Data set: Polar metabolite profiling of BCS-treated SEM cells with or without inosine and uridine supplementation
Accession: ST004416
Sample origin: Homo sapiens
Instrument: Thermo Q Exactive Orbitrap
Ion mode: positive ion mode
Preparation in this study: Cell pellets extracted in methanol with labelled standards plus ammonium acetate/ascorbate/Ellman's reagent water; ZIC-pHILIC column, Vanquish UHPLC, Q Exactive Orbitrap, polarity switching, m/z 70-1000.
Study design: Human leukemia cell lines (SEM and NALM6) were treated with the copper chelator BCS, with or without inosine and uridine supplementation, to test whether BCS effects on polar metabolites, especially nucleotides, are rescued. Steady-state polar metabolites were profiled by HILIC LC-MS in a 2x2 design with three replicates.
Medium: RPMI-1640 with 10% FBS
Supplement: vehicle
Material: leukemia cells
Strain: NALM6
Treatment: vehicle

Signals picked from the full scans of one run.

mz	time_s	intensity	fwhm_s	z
151.087	151	6.5e5	12	-
133.086	151	5.8e5	25	-
212.149	151	4.4e5	17	-
123.080	151	4.1e5	28	-
177.112	151	3.7e5	18	-
639.410	151	3.1e5	6	-
735.961	151	2.7e5	7	-
822.634	151	2.5e5	7	-
444.379	152	4.4e5	54	-
827.002	152	3.7e5	15	-
629.886	152	3.4e5	15	-
505.411	152	3.1e5	10	-
669.923	152	3.0e5	9	-
764.598	152	2.4e5	7	-
673.911	153	3.7e5	21	-
869.512	153	3.2e5	16	-
131.085	153	2.6e5	37	-
270.103	154	4.6e5	49	-
300.289	154	3.6e5	32	-
811.664	154	2.7e5	9	-
778.571	154	2.7e5	41	-
331.002	154	2.5e5	18	-
739.952	154	2.4e5	10	-
417.020	155	8.4e5	16	-
144.066	155	7.9e5	17	-
253.128	155	6.2e5	23	-
153.091	155	4.9e5	22	-
401.262	155	4.3e5	14	-
403.305	155	3.8e5	75	-
695.925	155	3.7e5	8	-
152.107	155	3.6e5	16	-
370.279	155	3.2e5	13	-
487.801	155	3.1e5	9	-
368.263	155	2.7e5	15	-
119.085	155	2.6e5	9	-
294.227	155	2.6e5	6	-
272.222	155	2.5e5	12	-
498.979	157	4.0e5	8	-
190.050	157	3.4e5	47	-
128.107	157	3.3e5	41	-
469.293	157	3.3e5	8	-
519.321	157	2.8e5	12	-
150.058	157	2.7e5	9	-
254.211	157	2.5e5	6	-
101.060	157	2.4e5	8	-
125.096	158	4.2e5	20	-
270.154	158	3.8e5	21	-
609.387	158	3.7e5	10	-
423.274	158	2.8e5	10	-
393.159	158	2.5e5	9	-
124.112	159	6.2e5	22	-
336.109	159	3.9e5	14	-
172.097	159	3.1e5	13	-
225.196	159	3.1e5	9	-
335.222	159	2.8e5	6	-
211.133	159	2.7e5	8	-
357.087	159	2.7e5	13	-
496.805	160	3.7e5	13	-
484.303	160	3.1e5	14	-
312.114	160	2.9e5	35	-
102.128	160	2.9e5	23	-
282.279	160	2.8e5	32	-
229.154	160	2.6e5	43	-
214.144	160	2.4e5	21	-
155.107	160	2.4e5	24	-
681.482	160	2.3e5	8	-
309.126	160	2.1e5	8	-
130.086	161	8.2e5	15	-
138.091	161	5.6e5	18	-
89.060	161	5.3e5	16	-
474.291	161	5.0e5	12	-
181.026	161	4.1e5	9	-
529.682	161	3.1e5	10	-
104.070	161	3.0e5	45	-
227.164	161	2.7e5	5	-
586.362	161	2.6e5	17	-
158.118	161	2.2e5	10	-
135.080	162	2.9e5	45	-
190.108	162	2.3e5	17	-
787.663	162	2.1e5	28	-
213.168	164	3.8e5	16	-
184.170	164	3.0e5	16	-
158.154	164	2.9e5	58	-
389.257	164	2.5e5	7	-
202.180	164	2.1e5	10	-
102.091	165	3.4e5	25	-
698.456	165	3.0e5	30	-
796.582	165	2.6e5	17	-
720.550	165	2.2e5	43	-
136.062	166	7.5e5	22	-
384.222	166	2.7e5	12	-
310.110	166	2.6e5	15	-
462.361	166	1.9e5	14	-
208.154	167	3.4e5	13	-
243.099	167	3.0e5	12	-
778.007	167	2.5e5	13	-
150.128	168	3.0e5	41	-
100.076	168	2.5e5	15	-
299.161	168	2.4e5	6	-
838.556	168	2.3e5	13	-
229.118	168	2.0e5	8	-
640.586	168	1.8e5	25	-
87.175	168	1.8e5	17	-
761.462	168	1.8e5	6	-
294.054	169	5.8e5	29	-
355.063	169	5.6e5	15	-
136.112	169	3.3e5	46	-
874.058	169	2.4e5	8	-
822.634	169	2.4e5	7	-
445.035	169	2.2e5	8	-
203.175	170	5.2e5	16	-
126.055	170	2.8e5	14	-
613.558	170	2.0e5	9	-
174.112	172	3.4e5	39	-
730.572	172	2.5e5	30	-
435.315	172	2.3e5	7	-
708.543	172	2.1e5	16	-
283.078	172	1.9e5	46	-
574.376	173	1.8e5	10	-
876.922	173	1.8e5	12	-
209.102	174	6.1e5	18	-
124.039	174	3.3e5	14	-
706.588	174	2.3e5	23	-
119.085	174	2.3e5	44	-
422.977	174	2.2e5	22	-
395.399	174	2.2e5	8	-
178.159	174	2.1e5	6	-
172.152	174	1.8e5	12	-
171.113	175	8.2e5	85	-
461.358	175	6.8e5	48	-
156.102	175	5.3e5	17	-
721.505	175	2.5e5	32	-
139.075	175	2.5e5	29	-
815.694	175	2.4e5	21	-
339.289	175	1.8e5	20	-
749.474	175	1.8e5	12	-
172.141	175	1.7e5	49	-
565.362	176	2.7e5	32	-
147.092	176	2.1e5	24	-
139.050	176	2.1e5	24	-
444.331	176	2.0e5	47	-
239.128	176	1.6e5	6	-
620.436	177	2.9e5	51	-
102.055	177	2.2e5	49	-
882.602	177	1.9e5	11	-
816.642	177	1.7e5	28	-
482.905	179	4.1e5	16	-
394.352	179	2.5e5	45	-
874.057	179	2.2e5	20	-
559.032	179	2.2e5	16	-
167.093	179	1.9e5	9	-
232.118	179	1.9e5	8	-
201.160	179	1.5e5	9	-
875.917	180	4.9e5	17	-
800.020	180	2.2e5	14	-
577.518	180	2.1e5	24	-
188.092	180	2.1e5	16	-
227.102	180	1.7e5	30	-
445.927	180	1.5e5	11	-
846.903	181	6.3e5	14	1
445.728	181	3.1e5	37	-
487.005	181	2.9e5	22	-
854.572	181	2.2e5	7	-
702.538	181	2.1e5	24	-
727.462	181	1.8e5	11	-
777.506	182	2.5e5	18	2
905.592	182	2.2e5	15	-
446.019	183	3.7e5	46	-
720.467	183	3.4e5	16	-
588.717	183	2.9e5	13	-
314.181	183	1.9e5	13	-
603.534	183	1.5e5	13	-
445.721	184	3.3e5	20	2
836.542	184	2.5e5	30	-
821.532	184	2.0e5	13	-
787.524	184	1.8e5	30	-
962.622	184	1.6e5	10	-
449.968	185	8.2e5	40	-
428.951	185	3.3e5	47	-
488.357	185	2.9e5	82	-
771.488	185	2.1e5	10	-
425.287	185	2.0e5	9	-
534.356	185	1.6e5	6	-
412.936	187	3.6e5	24	-
842.952	187	3.3e5	37	-
111.493	187	2.5e5	40	-
705.449	187	2.3e5	11	-
702.498	187	2.1e5	11	-
147.076	187	2.1e5	14	-
526.432	187	1.7e5	61	-
71.939	188	3.2e5	30	-
202.180	188	3.2e5	26	-
896.070	188	2.2e5	8	-
713.446	188	2.2e5	9	-
605.550	188	1.8e5	10	-
632.410	188	1.8e5	8	-
411.944	189	4.0e5	37	-
446.229	189	3.7e5	22	-
445.036	189	3.1e5	9	-
838.628	189	2.1e5	29	-
